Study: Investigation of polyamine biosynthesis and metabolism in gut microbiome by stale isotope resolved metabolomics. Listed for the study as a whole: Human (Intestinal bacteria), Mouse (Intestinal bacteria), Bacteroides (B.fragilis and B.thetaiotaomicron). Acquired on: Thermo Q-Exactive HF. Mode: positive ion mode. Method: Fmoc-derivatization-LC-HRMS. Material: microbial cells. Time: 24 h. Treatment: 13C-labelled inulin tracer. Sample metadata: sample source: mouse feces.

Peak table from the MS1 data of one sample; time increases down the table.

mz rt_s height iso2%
101.0964 192 1.7e6 -
139.1116 192 1.4e6 -
149.0447 192 5.8e5 -
136.0214 193 1.9e6 -
300.1983 193 1.5e6 -
120.0237 193 9.2e5 -
332.2174 193 7.9e5 -
144.1745 193 6.9e5 -
130.0080 193 8.9e5 -
130.1227 193 7.8e5 -
79.0548 193 2.0e6 -
344.2273 193 1.9e6 2
327.2007 193 9.2e5 -
230.1035 194 6.7e5 -
113.0962 194 6.5e5 -
79.0548 194 1.9e6 -
101.0964 194 1.7e6 -
181.0969 194 8.2e5 -
245.1855 195 1.4e6 -
272.1852 195 1.7e6 -
85.0653 195 9.8e5 -
231.9585 195 7.8e5 -
91.0394 195 2.0e6 -
172.0424 196 1.8e6 -
91.0394 196 1.8e6 -
88.1125 196 1.0e6 -
139.1115 196 1.4e6 -
192.0144 197 1.4e6 -
120.0236 197 1.0e6 -
130.1541 197 9.9e5 -
130.1227 197 8.1e5 -
102.1280 197 1.8e6 -
87.0445 197 6.2e5 -
81.0704 198 2.3e6 -
83.0860 198 7.4e5 -
149.9773 198 7.4e5 -
79.0548 198 2.0e6 -
120.0236 198 8.4e5 -
225.1229 199 1.5e6 -
130.1226 200 8.0e5 -
137.0595 200 7.1e5 -
106.9922 200 5.3e5 -
81.0704 201 2.3e6 -
120.0236 201 8.6e5 -
130.9662 201 5.1e5 -
185.1282 201 2.6e6 -
87.0809 202 9.0e5 -
97.0651 202 5.5e5 -
91.0394 202 2.0e6 -
79.0548 202 1.8e6 -
604.2967 202 9.0e5 -
149.9773 202 7.1e5 -
149.0447 203 5.5e5 -
130.1549 203 7.9e5 -
139.1116 203 1.4e6 -
302.6520 203 5.6e5 -
556.2476 204 9.4e5 -
344.2061 204 5.6e5 -
101.0964 204 1.8e6 -
120.0237 204 9.3e5 -
130.1538 205 9.9e5 -
555.2442 205 2.8e6 -
136.0214 205 1.8e6 -
130.1227 205 8.7e5 -
130.1548 205 7.9e5 -
277.1179 205 6.3e5 -
102.1280 206 1.8e6 -
314.1705 206 6.2e5 -
79.0548 206 1.9e6 -
108.0527 206 1.0e6 -
501.2184 206 5.6e5 -
300.1984 207 2.9e6 -
129.1274 207 9.0e5 -
300.2164 207 3.6e6 2
79.0548 208 1.7e6 -
139.1116 208 1.5e6 -
443.2130 208 7.8e5 -
169.0758 208 6.7e5 -
108.0527 209 1.1e6 -
245.1855 209 2.1e6 -
135.1166 209 1.2e6 -
85.0653 209 8.8e5 -
97.1015 209 6.9e5 -
120.0237 210 9.2e5 -
181.0969 210 2.3e6 -
136.0214 210 2.0e6 -
149.0447 210 5.8e5 -
229.1002 210 3.3e6 5
139.1115 211 1.4e6 -
102.1280 212 1.9e6 -
278.1852 212 6.7e5 -
88.1125 212 1.1e6 -
116.0527 212 1.7e6 -
139.1116 212 1.5e6 -
102.0133 212 5.5e5 -
185.1282 213 2.2e6 -
149.0447 213 5.7e5 -
79.0548 214 1.9e6 -
150.0265 214 1.0e6 -
130.1548 214 8.8e5 -
83.0860 214 7.5e5 -
388.2533 214 2.1e6 -
130.1543 214 9.1e5 -
172.1118 215 6.2e5 -
236.1124 216 5.2e5 -
243.1335 216 2.3e6 -
139.1116 216 1.4e6 -
130.1538 216 1.0e6 -
87.0809 216 8.7e5 -
360.1944 217 1.7e6 5
80.0500 217 1.2e6 -
130.1227 217 7.9e5 -
149.9773 217 6.0e5 -
149.0447 217 5.6e5 -
91.0395 218 1.8e6 -
120.0237 218 9.6e5 -
87.0809 219 8.5e5 -
130.0080 219 8.5e5 -
81.0704 219 2.4e6 -
130.1227 219 7.8e5 -
149.9773 220 6.4e5 -
91.0395 220 1.6e6 -
87.0809 220 7.4e5 -
139.1115 221 1.4e6 -
130.1540 221 9.3e5 -
79.0548 221 1.9e6 -
87.0809 222 7.7e5 -
328.1861 223 2.5e6 3
131.1560 223 5.6e5 -
130.1227 223 7.5e5 -
300.2165 223 6.4e5 -
149.0447 223 5.5e5 -
137.1323 223 1.0e6 -
118.0863 224 9.6e5 -
139.1116 224 1.5e6 -
120.0237 224 9.3e5 -
130.9662 224 5.9e5 -
79.0548 224 1.9e6 -
136.0214 225 1.7e6 -
416.2272 226 1.2e6 -
652.4017 226 8.7e5 -
130.1227 226 8.5e5 -
491.2858 226 1.5e6 6
277.1543 226 7.7e5 -
279.1698 226 7.3e5 -
149.0447 226 5.2e5 -
120.0237 227 1.0e6 -
109.1014 227 5.9e5 -
212.1179 227 5.9e5 -
183.0914 227 5.9e5 12
130.1540 227 9.8e5 -
350.2061 227 7.4e5 -
130.1548 228 8.9e5 -
149.0447 228 6.0e5 -
129.1274 228 8.7e5 -
87.0809 228 8.5e5 -
87.0445 228 6.5e5 -
342.2381 228 6.0e5 -
81.0704 228 2.3e6 -
432.2797 228 1.6e6 -
91.0394 229 1.9e6 -
397.2075 229 1.5e6 2
79.0548 229 1.9e6 -
461.2863 229 1.4e6 -
372.1758 229 1.3e6 -
288.6784 230 3.5e6 -
576.3494 230 5.8e5 -
116.0707 230 1.1e6 -
102.1280 231 1.9e6 -
136.0214 231 1.8e6 -
197.1282 231 6.3e5 -
136.0214 232 1.7e6 -
461.2421 233 2.7e6 4
79.0548 233 1.9e6 -
137.1323 233 9.7e5 -
81.0704 233 2.3e6 -
135.1166 233 1.3e6 -
419.2315 233 2.6e6 4
87.0809 233 9.3e5 -
492.2528 235 7.7e5 -
149.0447 235 5.4e5 -
130.1541 235 1.0e6 -
427.2908 235 1.5e6 2
491.2493 236 2.9e6 -
137.0595 236 6.1e5 -
79.0548 237 1.9e6 -
101.0964 237 1.8e6 -
136.0214 237 1.7e6 -
139.1115 237 1.4e6 -
130.1540 238 9.5e5 -
376.2225 238 5.6e5 -
259.0531 238 1.5e6 6
279.1700 238 1.1e6 -
475.2215 238 3.6e6 3
81.0704 238 2.3e6 -
120.0237 239 8.3e5 -
281.6485 239 5.5e5 -
149.0447 239 5.2e5 -
476.3059 239 1.1e6 5
130.1540 239 1.1e6 -
